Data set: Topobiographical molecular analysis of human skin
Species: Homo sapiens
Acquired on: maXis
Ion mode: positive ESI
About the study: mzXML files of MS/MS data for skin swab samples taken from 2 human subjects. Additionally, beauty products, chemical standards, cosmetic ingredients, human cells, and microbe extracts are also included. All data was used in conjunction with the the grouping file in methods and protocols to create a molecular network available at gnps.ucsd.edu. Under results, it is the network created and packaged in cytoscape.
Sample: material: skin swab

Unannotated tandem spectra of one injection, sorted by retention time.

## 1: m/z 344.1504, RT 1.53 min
105.032 ... 269
121.066 ... 28
126.985 ... 27
142.090 ... 27
163.075 ... 999
164.078 ... 210
182.087 ... 28
183.097 ... 126
184.103 ... 37
210.089 ... 27
210.967 ... 27
226.080 ... 27
227.001 ... 27
227.094 ... 36
230.067 ... 31
263.100 ... 30
278.691 ... 26
279.984 ... 28
303.051 ... 28
311.218 ... 26
334.103 ... 27
342.281 ... 30

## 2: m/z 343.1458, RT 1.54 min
97.029 ... 42
105.033 ... 533
106.037 ... 35
124.047 ... 37
127.110 ... 51
143.049 ... 40
149.063 ... 40
154.056 ... 46
163.074 ... 999
164.078 ... 140
165.072 ... 37
174.149 ... 37
181.081 ... 47
183.098 ... 172
184.101 ... 102
239.196 ... 35
265.159 ... 47
287.077 ... 37
309.159 ... 42
316.060 ... 46
320.002 ... 42
326.123 ... 39

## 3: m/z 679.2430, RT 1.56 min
125.059 ... 50
186.942 ... 53
204.992 ... 60
215.023 ... 63
226.971 ... 48
254.028 ... 53
255.062 ... 53
337.102 ... 620
338.024 ... 65
338.102 ... 105
339.101 ... 88
363.219 ... 53
365.134 ... 999
366.140 ... 141
367.150 ... 55
546.620 ... 50
600.095 ... 53
652.038 ... 53
672.281 ... 50

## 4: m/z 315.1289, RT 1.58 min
105.032 ... 323
106.037 ... 42
147.980 ... 46
149.059 ... 999
150.063 ... 132
153.021 ... 44
159.101 ... 51
160.990 ... 46
183.097 ... 57
194.986 ... 42
228.051 ... 48
243.020 ... 37
253.105 ... 48
255.052 ... 46
295.107 ... 37
297.097 ... 42
300.192 ... 53
304.104 ... 42

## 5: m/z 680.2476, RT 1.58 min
177.118 ... 46
241.001 ... 44
265.048 ... 53
275.052 ... 55
287.047 ... 48
308.963 ... 44
315.307 ... 53
337.103 ... 521
338.104 ... 97
357.246 ... 66
365.135 ... 999
365.185 ... 68
366.134 ... 323
367.140 ... 125
396.488 ... 64
442.848 ... 46
453.276 ... 46
479.081 ... 51
490.092 ... 48
513.971 ... 51
591.070 ... 46
615.100 ... 51

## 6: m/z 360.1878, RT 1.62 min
105.033 ... 240
106.036 ... 72
123.081 ... 40
136.992 ... 38
158.975 ... 46
161.000 ... 34
163.074 ... 999
164.077 ... 129
165.077 ... 34
183.097 ... 34
199.059 ... 34
199.184 ... 31
200.102 ... 34
205.094 ... 35
215.061 ... 42
231.042 ... 31
276.062 ... 34
290.998 ... 38
308.244 ... 31
318.042 ... 32
341.057 ... 37
360.183 ... 35

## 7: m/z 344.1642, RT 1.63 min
105.032 ... 391
106.037 ... 87
131.084 ... 41
136.079 ... 39
163.074 ... 999
163.977 ... 36
164.078 ... 218
181.079 ... 34
182.098 ... 49
183.097 ... 71
184.099 ... 32
232.001 ... 39
257.248 ... 32
267.966 ... 53
272.069 ... 32
301.099 ... 37
308.984 ... 39
324.026 ... 34
341.167 ... 34

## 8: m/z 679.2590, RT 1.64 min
163.072 ... 63
183.100 ... 66
245.052 ... 51
285.052 ... 48
290.103 ... 61
337.102 ... 599
338.107 ... 263
365.135 ... 999
366.138 ... 450
367.134 ... 53
368.129 ... 48
376.961 ... 48
399.081 ... 83
419.061 ... 51
462.974 ... 51
512.102 ... 61
544.275 ... 51
575.098 ... 56
644.097 ... 71

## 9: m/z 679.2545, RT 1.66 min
153.070 ... 58
166.090 ... 49
267.046 ... 49
291.086 ... 49
336.217 ... 49
337.102 ... 486
338.105 ... 243
339.107 ... 40
340.114 ... 49
358.931 ... 51
365.133 ... 999
366.136 ... 341
367.135 ... 58
447.113 ... 49
530.096 ... 54
539.097 ... 51
573.021 ... 51
574.450 ... 47
591.141 ... 56

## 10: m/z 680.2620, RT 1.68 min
111.113 ... 59
163.037 ... 43
256.999 ... 47
270.017 ... 47
273.060 ... 45
283.353 ... 67
320.927 ... 43
337.101 ... 536
338.110 ... 130
339.110 ... 77
341.178 ... 59
359.233 ... 47
365.134 ... 999
365.340 ... 50
366.138 ... 315
367.143 ... 110
428.140 ... 43
502.011 ... 45
541.611 ... 50
547.587 ... 47
581.001 ... 47
613.858 ... 47

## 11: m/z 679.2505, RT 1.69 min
265.032 ... 62
278.953 ... 85
279.970 ... 43
298.133 ... 48
315.124 ... 66
327.151 ... 55
329.034 ... 46
337.103 ... 370
338.110 ... 183
339.095 ... 50
339.123 ... 53
341.109 ... 48
365.135 ... 999
366.137 ... 238
367.142 ... 89
375.134 ... 50
466.098 ... 46
489.890 ... 57
534.110 ... 48
559.543 ... 46
585.328 ... 46
672.787 ... 53

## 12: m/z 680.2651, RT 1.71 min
183.041 ... 39
283.980 ... 80
318.159 ... 41
333.902 ... 47
336.812 ... 57
337.104 ... 632
338.105 ... 201
365.133 ... 999
366.140 ... 310
367.144 ... 47
368.151 ... 41
383.143 ... 47
385.119 ... 41
386.951 ... 41
388.983 ... 57
399.082 ... 39
460.501 ... 43
490.973 ... 47
543.992 ... 41
572.061 ... 41
574.046 ... 45
591.167 ... 39

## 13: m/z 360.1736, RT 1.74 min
105.032 ... 541
106.037 ... 140
142.076 ... 34
150.996 ... 36
163.075 ... 999
164.077 ... 172
211.074 ... 38
217.042 ... 41
221.074 ... 38
222.012 ... 32
227.178 ... 43
260.084 ... 34
284.097 ... 38
289.095 ... 44
291.106 ... 32
299.019 ... 38
299.249 ... 34
301.037 ... 61
307.111 ... 32
308.059 ... 32
341.208 ... 36
343.098 ... 34

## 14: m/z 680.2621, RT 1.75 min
267.127 ... 43
272.014 ... 57
276.968 ... 49
283.896 ... 51
315.127 ... 41
324.148 ... 49
331.079 ... 43
337.104 ... 481
338.107 ... 200
357.077 ... 49
363.921 ... 43
364.118 ... 55
365.134 ... 999
366.135 ... 308
367.148 ... 41
383.127 ... 47
444.058 ... 41
494.057 ... 49
535.029 ... 51
619.308 ... 47
625.518 ... 53
653.328 ... 41

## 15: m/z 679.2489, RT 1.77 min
155.074 ... 54
191.058 ... 44
198.898 ... 46
204.002 ... 55
204.986 ... 55
241.928 ... 44
246.979 ... 44
273.011 ... 44
280.712 ... 46
324.076 ... 59
337.103 ... 525
338.105 ... 65
363.034 ... 52
365.135 ... 999
366.137 ... 297
367.144 ... 65
375.145 ... 54
398.073 ... 42
434.151 ... 44
435.038 ... 46
512.066 ... 55
573.055 ... 57

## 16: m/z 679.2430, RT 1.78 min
221.008 ... 39
243.099 ... 45
295.078 ... 39
337.102 ... 653
337.158 ... 38
338.107 ... 79
345.068 ... 43
357.156 ... 48
365.040 ... 48
365.134 ... 999
366.135 ... 163
367.139 ... 63
369.141 ... 38
370.110 ... 39
371.070 ... 36
461.128 ... 36
465.235 ... 38
520.110 ... 36
532.044 ... 39
538.160 ... 36
566.667 ... 36
592.157 ... 36

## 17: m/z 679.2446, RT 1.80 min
105.040 ... 51
163.072 ... 47
217.095 ... 49
225.026 ... 45
235.158 ... 49
278.927 ... 42
285.066 ... 51
337.102 ... 597
338.107 ... 321
345.160 ... 45
365.136 ... 999
365.207 ... 60
366.133 ... 213
367.141 ... 55
429.141 ... 49
437.064 ... 47
506.105 ... 55
507.255 ... 42
530.733 ... 49
534.146 ... 49
537.617 ... 51
591.143 ... 53

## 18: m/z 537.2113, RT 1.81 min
135.074 ... 66
162.064 ... 58
223.090 ... 103
225.109 ... 195
229.082 ... 55
235.094 ... 55
263.965 ... 58
303.190 ... 66
323.100 ... 66
329.067 ... 55
335.183 ... 55
337.102 ... 999
338.108 ... 210
339.146 ... 66
365.133 ... 255
365.219 ... 55
373.088 ... 55
385.232 ... 58
403.051 ... 58
413.063 ... 76
426.119 ... 60
535.489 ... 68

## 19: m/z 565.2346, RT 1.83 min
95.084 ... 89
191.075 ... 76
192.005 ... 70
201.054 ... 76
223.097 ... 92
225.111 ... 286
228.997 ... 76
241.085 ... 67
249.156 ... 130
267.117 ... 83
283.159 ... 64
299.012 ... 64
319.050 ... 67
335.004 ... 70
337.100 ... 92
338.110 ... 73
365.134 ... 999
366.138 ... 283
367.125 ... 111
433.120 ... 76
438.786 ... 86
563.264 ... 102

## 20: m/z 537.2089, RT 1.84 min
139.038 ... 65
163.034 ... 42
185.082 ... 55
201.048 ... 44
207.063 ... 42
217.060 ... 42
223.090 ... 89
225.106 ... 192
231.011 ... 46
251.057 ... 46
257.197 ... 51
303.084 ... 42
314.756 ... 53
323.071 ... 42
324.119 ... 42
337.104 ... 999
338.107 ... 131
338.700 ... 42
339.117 ... 72
365.137 ... 91
439.724 ... 48
534.256 ... 55

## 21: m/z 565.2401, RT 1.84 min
137.059 ... 48
199.042 ... 44
223.095 ... 44
225.109 ... 121
236.113 ... 53
291.089 ... 86
293.039 ... 55
301.078 ... 48
307.142 ... 51
322.136 ... 55
327.043 ... 62
337.101 ... 187
337.191 ... 44
357.144 ... 48
359.067 ... 44
365.135 ... 999
366.138 ... 125
389.229 ... 44
413.127 ... 44
419.146 ... 59
425.524 ... 46
541.111 ... 48

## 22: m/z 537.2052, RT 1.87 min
149.058 ... 35
217.083 ... 37
223.085 ... 37
225.107 ... 145
226.114 ... 25
249.149 ... 37
267.117 ... 37
334.095 ... 34
335.110 ... 39
337.102 ... 999
338.105 ... 207
339.109 ... 27
341.105 ... 34
347.102 ... 39
365.136 ... 81
366.133 ... 39
383.119 ... 30
386.110 ... 37
402.117 ... 35
416.099 ... 34
476.252 ... 41

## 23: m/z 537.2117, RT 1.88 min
138.055 ... 40
139.035 ... 53
159.083 ... 43
173.158 ... 43
181.053 ... 40
212.097 ... 40
223.094 ... 57
225.109 ... 98
233.053 ... 51
259.053 ... 45
334.103 ... 45
337.104 ... 999
338.105 ... 185
339.102 ... 98
340.027 ... 45
365.131 ... 187
366.141 ... 60
372.025 ... 42
381.716 ... 55
500.156 ... 45
519.286 ... 49
534.238 ... 47

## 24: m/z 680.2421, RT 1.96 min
125.023 ... 39
128.062 ... 41
177.979 ... 37
186.006 ... 39
226.118 ... 36
245.065 ... 37
257.140 ... 42
337.104 ... 648
338.106 ... 120
362.837 ... 41
365.134 ... 999
366.090 ... 41
366.139 ... 210
367.153 ... 37
378.684 ... 51
430.324 ... 39
434.209 ... 41
512.229 ... 39
589.081 ... 37
591.141 ... 41
615.959 ... 37
655.571 ... 37

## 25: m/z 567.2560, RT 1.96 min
127.090 ... 57
137.063 ... 48
187.103 ... 53
208.095 ... 48
223.095 ... 64
224.093 ... 55
225.111 ... 123
226.111 ... 97
247.139 ... 50
251.124 ... 48
259.152 ... 50
277.093 ... 50
290.113 ... 48
337.117 ... 119
346.084 ... 53
365.135 ... 999
366.138 ... 134
367.141 ... 134
374.075 ... 50
421.653 ... 53
429.087 ... 53
524.022 ... 50

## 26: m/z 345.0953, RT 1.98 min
105.033 ... 504
106.038 ... 47
112.990 ... 41
123.044 ... 61
163.074 ... 999
164.079 ... 107
165.018 ... 68
165.051 ... 58
171.059 ... 44
181.049 ... 49
193.050 ... 88
198.052 ... 49
212.017 ... 49
218.110 ... 46
220.111 ... 41
242.997 ... 42
243.192 ... 54
276.026 ... 42
301.072 ... 42
311.110 ... 46
343.116 ... 76
343.209 ... 59

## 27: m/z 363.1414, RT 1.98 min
105.031 ... 213
106.037 ... 236
123.044 ... 148
124.047 ... 160
127.036 ... 142
129.102 ... 136
136.079 ... 130
140.045 ... 130
159.108 ... 160
163.075 ... 999
167.070 ... 561
181.051 ... 372
182.055 ... 130
182.149 ... 142
191.075 ... 160
243.096 ... 219
263.078 ... 177
275.075 ... 142
291.085 ... 148
329.200 ... 136
343.117 ... 165
345.120 ... 136

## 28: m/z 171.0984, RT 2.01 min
107.045 ... 17
109.066 ... 48
109.100 ... 28
110.977 ... 17
111.006 ... 86
113.968 ... 18
125.059 ... 27
126.028 ... 34
127.113 ... 18
130.979 ... 17
132.936 ... 18
133.065 ... 18
137.034 ... 22
141.055 ... 182
142.019 ... 21
142.057 ... 46
147.041 ... 22
153.019 ... 18
154.021 ... 18
155.101 ... 19
169.048 ... 142
171.098 ... 999

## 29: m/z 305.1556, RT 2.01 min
94.038 ... 71
122.035 ... 111
137.059 ... 999
138.064 ... 97
149.063 ... 71
155.126 ... 66
157.069 ... 71
162.968 ... 74
163.090 ... 68
169.063 ... 68
173.054 ... 83
226.092 ... 74
241.082 ... 80
251.162 ... 68
252.036 ... 74
269.139 ... 71
271.093 ... 71
271.138 ... 68
284.117 ... 74
299.119 ... 80
303.085 ... 111
305.156 ... 220

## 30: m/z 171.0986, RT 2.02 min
93.033 ... 20
109.027 ... 54
109.066 ... 31
111.042 ... 24
112.049 ... 22
113.058 ... 20
125.064 ... 23
126.030 ... 29
127.074 ... 20
130.023 ... 24
138.039 ... 22
141.054 ... 316
141.087 ... 20
142.058 ... 20
150.060 ... 19
151.048 ... 19
151.077 ... 19
152.948 ... 24
155.108 ... 51
157.050 ... 23
169.049 ... 286
171.098 ... 999

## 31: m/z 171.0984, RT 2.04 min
109.029 ... 30
109.065 ... 32
110.061 ... 18
111.006 ... 29
112.008 ... 18
120.034 ... 19
123.042 ... 24
124.016 ... 29
125.057 ... 29
126.031 ... 55
130.154 ... 19
139.037 ... 23
141.054 ... 260
142.057 ... 45
150.033 ... 20
151.040 ... 32
153.093 ... 19
153.127 ... 19
154.100 ... 20
159.003 ... 19
169.049 ... 211
171.098 ... 999

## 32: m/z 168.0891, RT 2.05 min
105.072 ... 68
109.064 ... 120
111.007 ... 332
112.043 ... 115
117.089 ... 170
123.042 ... 123
123.079 ... 99
124.082 ... 68
125.062 ... 118
126.030 ... 217
129.027 ... 71
131.107 ... 225
132.108 ... 107
133.055 ... 68
139.075 ... 78
141.052 ... 277
143.094 ... 73
148.072 ... 76
149.116 ... 999
150.118 ... 136
151.071 ... 105
168.090 ... 424

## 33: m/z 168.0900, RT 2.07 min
93.034 ... 71
94.037 ... 85
95.048 ... 74
100.050 ... 71
103.039 ... 68
109.065 ... 100
111.007 ... 245
111.044 ... 71
117.091 ... 188
120.085 ... 77
121.052 ... 140
125.059 ... 179
126.032 ... 179
131.106 ... 131
132.064 ... 71
139.074 ... 174
141.052 ... 154
149.115 ... 999
150.121 ... 151
151.078 ... 111
161.058 ... 94
168.088 ... 504

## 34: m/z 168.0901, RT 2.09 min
95.050 ... 55
98.036 ... 59
109.063 ... 100
111.005 ... 91
112.045 ... 52
117.090 ... 271
118.097 ... 52
126.064 ... 55
131.106 ... 132
132.112 ... 52
134.039 ... 64
135.035 ... 55
139.078 ... 98
141.054 ... 176
148.077 ... 57
149.092 ... 89
149.117 ... 999
150.120 ... 57
151.077 ... 96
154.024 ... 64
158.012 ... 59
168.090 ... 399

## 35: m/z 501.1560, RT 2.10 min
122.034 ... 41
122.073 ... 43
125.061 ... 41
129.102 ... 45
133.046 ... 45
136.864 ... 39
137.060 ... 144
179.036 ... 43
187.084 ... 91
199.055 ... 39
267.092 ... 47
283.076 ... 43
292.095 ... 45
299.143 ... 45
309.069 ... 45
318.106 ... 41
338.145 ... 50
340.114 ... 45
347.206 ... 47
357.092 ... 41
426.144 ... 41
501.155 ... 999

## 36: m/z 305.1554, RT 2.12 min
91.051 ... 45
94.041 ... 99
101.059 ... 32
109.062 ... 32
122.035 ... 126
137.059 ... 999
138.062 ... 144
149.061 ... 48
152.059 ... 48
171.030 ... 34
216.109 ... 33
235.094 ... 41
241.085 ... 47
242.139 ... 32
259.062 ... 32
268.068 ... 33
271.095 ... 57
273.105 ... 97
285.278 ... 54
303.116 ... 41
303.141 ... 32
305.155 ... 256

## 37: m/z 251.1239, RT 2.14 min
124.045 ... 58
144.994 ... 78
148.033 ... 55
149.095 ... 58
153.070 ... 58
153.090 ... 60
156.054 ... 67
161.063 ... 58
167.037 ... 58
168.092 ... 71
172.106 ... 60
174.088 ... 58
184.070 ... 58
190.082 ... 58
196.043 ... 71
203.033 ... 67
205.049 ... 92
205.077 ... 122
211.057 ... 76
215.120 ... 62
221.051 ... 117
251.124 ... 999

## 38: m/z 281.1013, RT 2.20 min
98.976 ... 371
121.100 ... 320
134.032 ... 307
135.118 ... 307
149.063 ... 307
159.048 ... 359
159.078 ... 474
181.163 ... 307
182.055 ... 333
185.079 ... 999
196.046 ... 359
203.030 ... 346
209.077 ... 333
211.052 ... 371
220.055 ... 320
223.051 ... 371
223.100 ... 474
253.060 ... 397
263.088 ... 897
268.071 ... 512
279.122 ... 359
281.100 ... 423

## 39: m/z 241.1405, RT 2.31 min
95.051 ... 115
113.060 ... 143
121.043 ... 139
121.100 ... 159
124.085 ... 99
132.103 ... 115
144.059 ... 107
149.097 ... 206
153.089 ... 119
163.076 ... 95
165.090 ... 178
177.094 ... 111
181.082 ... 103
195.104 ... 115
197.130 ... 190
206.049 ... 111
207.107 ... 103
220.014 ... 99
227.130 ... 107
239.088 ... 111
239.127 ... 119
241.141 ... 999

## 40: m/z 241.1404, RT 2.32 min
101.051 ... 60
105.008 ... 70
105.031 ... 77
109.062 ... 77
109.098 ... 60
111.079 ... 105
121.098 ... 74
123.077 ... 136
132.101 ... 259
133.099 ... 60
137.096 ... 93
143.106 ... 72
149.097 ... 79
163.074 ... 66
167.103 ... 122
197.129 ... 118
205.086 ... 58
207.102 ... 163
207.137 ... 130
227.022 ... 58
239.125 ... 83
241.141 ... 999

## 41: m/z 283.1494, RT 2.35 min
92.058 ... 62
101.056 ... 98
123.082 ... 72
127.030 ... 62
139.080 ... 67
163.074 ... 69
169.080 ... 62
169.114 ... 72
202.136 ... 67
204.102 ... 72
211.091 ... 77
235.009 ... 69
238.106 ... 67
241.018 ... 67
247.129 ... 90
249.147 ... 141
265.138 ... 123
265.225 ... 64
267.123 ... 103
275.118 ... 67
281.136 ... 419
283.151 ... 999

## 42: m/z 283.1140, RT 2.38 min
94.073 ... 91
110.057 ... 95
123.046 ... 115
139.073 ... 111
141.071 ... 103
167.068 ... 138
173.135 ... 99
179.106 ... 111
192.074 ... 95
203.139 ... 99
207.134 ... 174
218.075 ... 118
223.088 ... 115
241.018 ... 103
241.107 ... 95
249.147 ... 134
263.125 ... 99
265.137 ... 122
269.179 ... 91
281.099 ... 213
281.134 ... 999
283.114 ... 900

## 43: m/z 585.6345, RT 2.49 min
110.069 ... 140
129.102 ... 122
134.043 ... 63
159.113 ... 66
171.074 ... 89
186.123 ... 83
189.087 ... 55
199.073 ... 55
201.124 ... 55
203.065 ... 60
221.072 ... 60
226.115 ... 55
237.126 ... 63
253.087 ... 94
268.158 ... 55
270.147 ... 64
283.149 ... 95
325.150 ... 92
325.195 ... 76
365.130 ... 57
504.267 ... 63
585.637 ... 999

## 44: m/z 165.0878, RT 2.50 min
95.050 ... 209
105.034 ... 999
106.036 ... 427
107.047 ... 218
109.053 ... 390
110.055 ... 245
119.052 ... 191
121.055 ... 191
122.058 ... 173
131.047 ... 390
132.048 ... 173
133.062 ... 227
139.980 ... 182
143.085 ... 182
147.041 ... 409
149.098 ... 236
153.029 ... 191
158.060 ... 263
158.996 ... 218
162.061 ... 173
163.075 ... 236
163.112 ... 227

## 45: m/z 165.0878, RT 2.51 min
95.049 ... 68
95.090 ... 68
105.032 ... 999
105.071 ... 145
106.040 ... 105
107.083 ... 138
109.052 ... 123
109.101 ... 83
111.046 ... 71
115.004 ... 80
119.035 ... 89
122.039 ... 71
123.039 ... 101
123.079 ... 71
131.049 ... 132
133.062 ... 175
137.058 ... 129
139.108 ... 71
144.043 ... 83
153.040 ... 95
163.073 ... 430
165.087 ... 230

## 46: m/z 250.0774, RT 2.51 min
105.068 ... 197
107.046 ... 288
123.046 ... 189
123.081 ... 189
124.994 ... 204
128.063 ... 280
131.084 ... 212
140.060 ... 212
149.094 ... 462
153.061 ... 189
160.995 ... 242
175.068 ... 204
193.062 ... 469
194.069 ... 197
199.098 ... 197
201.074 ... 204
205.119 ... 318
209.082 ... 310
226.125 ... 204
237.150 ... 212
243.102 ... 227
250.076 ... 999

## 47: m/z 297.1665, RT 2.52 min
119.048 ... 57
131.046 ... 158
149.059 ... 270
149.133 ... 57
173.096 ... 110
173.127 ... 94
203.068 ... 200
203.100 ... 68
217.113 ... 57
221.080 ... 57
233.115 ... 75
236.948 ... 61
241.073 ... 61
245.116 ... 222
250.078 ... 79
257.245 ... 151
277.106 ... 99
279.198 ... 70
288.089 ... 61
295.118 ... 59
295.150 ... 136
297.166 ... 999

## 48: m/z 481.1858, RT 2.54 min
137.058 ... 999
138.062 ... 131
205.063 ... 131
209.065 ... 104
225.108 ... 101
239.122 ... 104
251.121 ... 82
265.085 ... 134
266.089 ... 93
271.103 ... 159
278.094 ... 85
279.169 ... 99
283.153 ... 112
285.108 ... 156
297.109 ... 167
298.110 ... 112
301.113 ... 118
315.124 ... 525
316.132 ... 101
337.107 ... 150
451.174 ... 205
479.240 ... 96

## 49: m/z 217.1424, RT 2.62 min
97.100 ... 255
107.085 ... 125
119.081 ... 55
125.093 ... 175
131.105 ... 109
133.067 ... 71
135.074 ... 55
137.091 ... 71
139.074 ... 105
143.106 ... 91
151.113 ... 80
158.044 ... 61
165.088 ... 64
167.107 ... 93
183.100 ... 86
185.114 ... 102
191.086 ... 59
196.083 ... 55
197.084 ... 55
199.125 ... 55
206.046 ... 64
217.142 ... 999

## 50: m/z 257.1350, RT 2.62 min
99.045 ... 125
109.102 ... 115
111.079 ... 541
121.100 ... 83
123.083 ... 86
130.999 ... 86
132.087 ... 118
133.103 ... 118
147.033 ... 86
165.089 ... 86
170.062 ... 96
181.120 ... 99
183.067 ... 83
183.102 ... 83
194.088 ... 106
203.108 ... 125
203.140 ... 125
221.149 ... 141
223.096 ... 135
240.101 ... 99
248.018 ... 83
257.135 ... 999

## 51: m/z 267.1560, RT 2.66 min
115.055 ... 98
116.061 ... 87
128.060 ... 89
129.069 ... 98
131.085 ... 42
141.069 ... 71
142.076 ... 64
144.054 ... 63
145.060 ... 46
159.079 ... 61
161.096 ... 43
187.075 ... 44
189.090 ... 58
219.101 ... 82
221.117 ... 51
231.135 ... 123
249.111 ... 999
250.113 ... 210
251.113 ... 61
265.101 ... 53
265.141 ... 153
267.156 ... 367

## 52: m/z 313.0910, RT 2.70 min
105.033 ... 350
120.080 ... 183
149.058 ... 999
150.009 ... 66
150.062 ... 93
151.038 ... 230
155.108 ... 66
169.081 ... 68
169.106 ... 79
177.128 ... 68
193.131 ... 82
194.163 ... 68
197.093 ... 79
199.079 ... 68
207.101 ... 88
213.005 ... 68
223.091 ... 68
225.086 ... 110
251.067 ... 68
279.150 ... 74
311.144 ... 148
313.089 ... 79

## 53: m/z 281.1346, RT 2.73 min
99.047 ... 57
101.023 ... 60
123.081 ... 89
125.059 ... 64
129.070 ... 60
139.034 ... 89
141.091 ... 60
165.051 ... 60
165.091 ... 99
183.103 ... 64
207.099 ... 94
213.099 ... 62
215.116 ... 73
223.097 ... 66
225.124 ... 60
245.144 ... 108
251.121 ... 112
263.129 ... 105
271.067 ... 57
279.118 ... 87
279.152 ... 82
281.134 ... 999

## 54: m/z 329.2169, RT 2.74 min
105.034 ... 148
123.043 ... 78
149.058 ... 806
151.079 ... 47
155.109 ... 56
157.106 ... 47
158.100 ... 56
159.116 ... 68
165.123 ... 71
175.116 ... 83
209.108 ... 66
235.078 ... 47
251.118 ... 59
279.099 ... 56
294.183 ... 52
311.126 ... 78
311.203 ... 50
312.190 ... 68
313.193 ... 56
319.138 ... 47
327.208 ... 83
329.218 ... 999

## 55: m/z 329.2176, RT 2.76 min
105.032 ... 150
128.060 ... 121
149.060 ... 458
155.103 ... 155
165.070 ... 221
189.070 ... 209
191.087 ... 165
194.067 ... 148
211.074 ... 241
218.073 ... 160
219.082 ... 145
223.072 ... 140
225.090 ... 298
237.091 ... 492
238.090 ... 162
265.117 ... 125
271.098 ... 130
275.107 ... 271
293.115 ... 502
311.125 ... 999
312.131 ... 182
329.217 ... 226

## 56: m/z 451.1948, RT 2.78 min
122.082 ... 102
153.053 ... 110
167.069 ... 122
175.072 ... 138
181.088 ... 106
193.085 ... 138
205.088 ... 122
209.116 ... 106
211.149 ... 98
218.054 ... 106
226.062 ... 102
301.106 ... 138
303.110 ... 106
315.125 ... 145
329.136 ... 236
329.186 ... 102
329.215 ... 102
347.146 ... 999
349.147 ... 134
391.140 ... 130
421.184 ... 531
422.183 ... 138

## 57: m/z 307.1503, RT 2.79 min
98.973 ... 51
109.061 ... 51
114.064 ... 55
127.110 ... 53
153.051 ... 62
158.087 ... 60
167.065 ... 99
176.101 ... 53
181.049 ... 192
187.149 ... 53
190.084 ... 67
194.071 ... 62
207.095 ... 51
221.118 ... 58
238.029 ... 102
249.111 ... 86
260.119 ... 55
261.156 ... 58
269.165 ... 58
286.064 ... 60
305.134 ... 86
307.150 ... 999

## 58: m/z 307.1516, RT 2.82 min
91.055 ... 60
113.055 ... 55
127.077 ... 52
133.101 ... 58
159.111 ... 68
181.049 ... 58
184.072 ... 60
207.112 ... 52
215.029 ... 52
218.163 ... 52
225.091 ... 52
229.153 ... 52
231.130 ... 60
233.056 ... 58
243.068 ... 68
249.109 ... 188
250.109 ... 105
263.100 ... 55
273.184 ... 68
305.138 ... 63
305.166 ... 68
307.151 ... 999

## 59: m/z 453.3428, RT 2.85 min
100.113 ... 86
111.041 ... 84
112.075 ... 48
117.069 ... 48
127.037 ... 70
132.046 ... 50
167.073 ... 50
181.048 ... 64
182.152 ... 114
210.148 ... 70
223.092 ... 76
226.188 ... 92
227.092 ... 112
227.181 ... 48
251.118 ... 62
254.142 ... 54
320.155 ... 58
345.178 ... 60
433.164 ... 52
435.327 ... 138
447.765 ... 56
453.342 ... 999

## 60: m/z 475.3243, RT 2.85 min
119.054 ... 44
127.041 ... 58
145.046 ... 52
163.062 ... 72
174.057 ... 41
181.048 ... 85
211.072 ... 116
213.083 ... 40
223.090 ... 50
225.089 ... 76
237.089 ... 44
249.112 ... 50
267.150 ... 52
275.125 ... 44
279.134 ... 169
280.139 ... 58
289.044 ... 40
297.147 ... 190
298.150 ... 53
343.100 ... 44
377.200 ... 44
475.324 ... 999

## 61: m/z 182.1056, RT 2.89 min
101.095 ... 17
107.069 ... 157
108.073 ... 17
111.011 ... 14
113.026 ... 10
129.021 ... 16
145.018 ... 15
149.044 ... 10
154.073 ... 21
155.071 ... 11
163.026 ... 15
163.132 ... 999
164.136 ... 91
165.092 ... 13
165.137 ... 20
180.158 ... 14
182.105 ... 419

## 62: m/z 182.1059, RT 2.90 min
107.069 ... 169
113.026 ... 17
123.008 ... 14
125.059 ... 17
145.120 ... 11
149.048 ... 19
150.055 ... 10
162.880 ... 11
163.028 ... 15
163.132 ... 999
164.135 ... 85
165.090 ... 16
165.134 ... 13
171.918 ... 10
175.094 ... 11
180.082 ... 18
182.105 ... 232

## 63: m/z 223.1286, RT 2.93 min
105.071 ... 32
107.068 ... 68
130.075 ... 31
137.059 ... 29
142.063 ... 47
163.131 ... 210
164.140 ... 42
167.103 ... 43
170.036 ... 33
181.106 ... 31
187.108 ... 43
189.126 ... 43
205.120 ... 53
207.101 ... 32
207.135 ... 61
208.155 ... 32
213.103 ... 32
214.124 ... 96
215.116 ... 31
216.118 ... 32
221.113 ... 53
223.128 ... 999
